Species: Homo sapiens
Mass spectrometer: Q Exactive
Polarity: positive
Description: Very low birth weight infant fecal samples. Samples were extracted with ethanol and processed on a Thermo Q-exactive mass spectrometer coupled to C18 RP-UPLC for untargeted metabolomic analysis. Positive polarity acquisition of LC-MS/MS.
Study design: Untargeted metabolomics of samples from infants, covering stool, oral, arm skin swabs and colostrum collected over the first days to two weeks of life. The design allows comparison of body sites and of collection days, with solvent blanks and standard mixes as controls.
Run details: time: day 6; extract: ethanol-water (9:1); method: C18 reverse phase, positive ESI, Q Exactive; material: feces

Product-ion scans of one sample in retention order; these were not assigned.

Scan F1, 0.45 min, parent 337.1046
69.0340 [1]
81.0334 [1]
86.0965 [1]
88.0391 [2]
126.0551 [1]
132.1024 [1]
298.9514 [1]
337.1055 [100]

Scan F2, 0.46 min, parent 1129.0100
86.0965 [9]
226.1075 [8]
244.1182 [38]
262.1287 [38]
272.1128 [52]
273.1163 [6]
290.1230 [71]
291.1277 [7]
308.1335 [100]
309.1359 [10]

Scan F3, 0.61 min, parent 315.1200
105.0337 [16]
149.0600 [100]
150.0634 [10]

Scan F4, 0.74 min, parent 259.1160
86.0968 [3]
95.0492 [3]
131.0020 [3]
140.0705 [3]
149.0123 [10]
170.0564 [42]
207.1014 [3]
214.1446 [13]
219.0541 [4]
259.1152 [100]

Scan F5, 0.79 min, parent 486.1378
140.0684 [100]
140.1374 [6]
184.1700 [27]
251.0361 [7]
269.0438 [26]
297.0388 [10]
366.0969 [17]
394.0937 [86]
395.0963 [15]
412.1070 [69]

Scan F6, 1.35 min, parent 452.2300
89.0600 [100]
123.0443 [35]
125.0001 [87]
133.0862 [59]
139.0393 [58]
165.0546 [14]
169.0266 [37]
291.0856 [13]
407.1687 [94]
408.1716 [19]

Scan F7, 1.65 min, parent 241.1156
83.0219 [7]
89.0600 [8]
99.0443 [5]
181.0509 [5]
181.0839 [100]
182.0872 [10]
195.1227 [3]
199.0280 [7]
217.0388 [13]
235.0495 [5]

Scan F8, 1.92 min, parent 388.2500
87.0443 [5]
89.0599 [100]
90.0633 [4]
133.0862 [59]
134.0895 [4]
177.1125 [17]
283.1755 [2]
371.2283 [18]
372.2319 [3]

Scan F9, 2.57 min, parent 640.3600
87.0442 [3]
89.0599 [19]
121.0286 [16]
133.0860 [10]
165.0550 [100]
166.0583 [7]
177.1127 [2]
209.0810 [2]

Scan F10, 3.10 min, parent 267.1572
71.0860 [9]
73.0289 [11]
89.0599 [14]
93.0701 [8]
95.0858 [10]
107.0856 [8]
209.1185 [11]
249.1481 [10]
249.1855 [11]
267.1569 [100]

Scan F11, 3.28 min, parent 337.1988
81.0702 [9]
95.0859 [8]
109.1014 [8]
121.1015 [6]
125.0962 [6]
149.0598 [10]
291.1951 [8]
319.1900 [7]
319.2258 [10]
337.1985 [100]

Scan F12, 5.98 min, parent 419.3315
57.0704 [15]
69.0701 [9]
71.0861 [7]
95.0855 [15]
109.1016 [8]
123.1170 [11]
135.0803 [17]
149.0595 [7]
173.1322 [9]
419.3352 [100]

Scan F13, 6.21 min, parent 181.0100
57.9353 [3]
98.9613 [9]
114.9564 [2]
116.9721 [100]
117.9810 [4]
125.9724 [5]
139.9881 [95]
140.9961 [18]
148.9620 [3]
164.0822 [3]

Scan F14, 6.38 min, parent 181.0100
57.9353 [4]
98.9614 [8]
116.9720 [100]
117.9811 [4]
125.9723 [5]
138.1027 [4]
139.9880 [87]
140.0820 [4]
140.9960 [17]
164.0821 [5]

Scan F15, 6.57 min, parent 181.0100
98.9613 [11]
116.9721 [100]
125.9724 [6]
138.1027 [12]
139.0979 [7]
139.9881 [96]
140.0820 [8]
140.9961 [20]
141.0658 [5]
164.0821 [10]

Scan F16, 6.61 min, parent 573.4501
193.1221 [2]
233.1151 [100]
234.1185 [10]
261.1452 [2]
573.4482 [28]

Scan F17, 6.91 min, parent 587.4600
57.0341 [2]
57.0705 [3]
71.0860 [3]
81.0700 [3]
95.0855 [3]
109.1005 [3]
233.1150 [60]
234.1186 [4]
283.2632 [100]
587.4651 [17]

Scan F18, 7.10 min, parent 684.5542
57.0340 [3]
59.0498 [5]
60.0450 [12]
95.0860 [3]
264.2697 [3]
282.2793 [11]
493.4330 [3]
519.8520 [2]
616.5648 [100]
617.5693 [31]

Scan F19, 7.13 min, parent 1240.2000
236.2374 [21]
252.2691 [11]
262.2530 [68]
263.2563 [10]
264.2686 [100]
265.2726 [12]
280.2629 [8]
282.2788 [13]
576.5746 [10]
628.6053 [9]

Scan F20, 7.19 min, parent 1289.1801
99.8671 [3]
330.0762 [3]
344.9757 [4]
642.5820 [51]
643.5759 [28]
644.5925 [6]
668.5959 [100]
669.5978 [39]
670.6080 [5]
1091.8447 [4]

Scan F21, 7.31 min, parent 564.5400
94.0654 [10]
250.2536 [6]
262.2531 [100]
263.2564 [18]
280.2638 [12]
281.2951 [5]
282.2792 [21]
309.3274 [7]
310.3100 [21]
546.5212 [5]

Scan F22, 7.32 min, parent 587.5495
54.0339 [2]
59.0498 [2]
70.0758 [2]
89.0602 [2]
95.0866 [2]
103.9746 [2]
273.1485 [2]
312.8962 [2]
587.5441 [100]

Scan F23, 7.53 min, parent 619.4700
81.0703 [6]
164.9207 [34]
209.0787 [100]
210.0825 [5]
210.1102 [6]
262.2526 [56]
269.2459 [10]
283.2628 [40]
284.2663 [6]
619.4707 [41]

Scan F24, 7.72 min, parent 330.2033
124.0872 [75]
148.0870 [14]
165.1138 [60]
166.0978 [19]
207.1244 [100]
208.1277 [12]
226.8779 [24]
244.8892 [25]
266.8734 [50]
284.8838 [33]

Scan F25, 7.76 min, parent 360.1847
105.0337 [39]
149.0601 [3]
163.0756 [100]
164.0790 [11]
308.8073 [3]
336.8017 [3]

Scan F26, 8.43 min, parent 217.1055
111.0442 [11]
131.0018 [22]
149.0124 [60]
155.0701 [14]
167.0229 [14]
173.0811 [12]
177.0074 [54]
194.9440 [20]
195.0183 [12]
217.1052 [100]

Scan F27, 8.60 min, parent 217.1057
131.0017 [34]
149.0124 [91]
155.0709 [12]
157.0263 [14]
167.0231 [23]
173.0810 [11]
177.0074 [75]
194.9439 [14]
195.0180 [16]
217.1053 [100]

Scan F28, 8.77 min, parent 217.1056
131.0017 [31]
149.0124 [81]
155.0705 [15]
157.0267 [11]
167.0230 [19]
173.0807 [13]
177.0073 [71]
194.9438 [16]
195.0178 [13]
217.1052 [100]
